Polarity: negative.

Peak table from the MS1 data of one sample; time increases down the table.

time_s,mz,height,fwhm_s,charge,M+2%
832,176.831,1.5e1,3,-,-
832,406.271,1.7e1,6,-,-
832,125.933,7.1e0,3,-,-
833,125.874,1.5e1,5,-,-
833,140.868,1.4e1,5,-,-
833,159.869,1.3e1,3,-,-
833,486.279,2.1e1,11,-,-
833,153.869,7.1e0,5,-,-
834,314.741,1.1e1,4,-,-
834,405.265,5.7e1,12,-,-
834,485.283,5.4e1,18,-,-
834,199.852,1.4e1,3,-,-
836,293.173,2.0e1,5,-,-
836,178.863,2.1e1,5,-,-
836,162.841,2.0e1,7,-,-
836,159.876,1.3e1,6,-,-
837,173.832,8.4e0,4,-,-
837,174.829,4.6e1,4,-,-
837,176.827,1.9e1,4,-,-
837,697.478,1.0e1,4,-,-
837,127.873,7.4e0,4,-,-
838,138.870,2.6e1,7,-,-
838,214.819,8.1e0,4,-,-
838,902.673,6.7e0,4,-,-
838,182.857,1.8e1,6,-,-
838,114.937,1.3e1,6,-,-
839,183.019,6.6e0,5,-,-
839,199.803,2.1e1,7,-,-
839,353.194,1.5e1,7,-,-
839,128.876,5.1e0,7,-,-
840,136.875,5.0e1,8,-,-
840,174.832,4.9e1,9,-,-
840,325.188,2.8e1,11,-,-
840,263.166,3.2e1,4,-,-
840,137.010,2.0e1,16,-,-
840,200.850,1.5e1,4,-,-
840,159.869,1.5e1,11,-,-
841,137.007,2.6e1,4,-,-
841,140.873,9.1e0,9,-,-
842,134.872,2.9e1,3,-,-
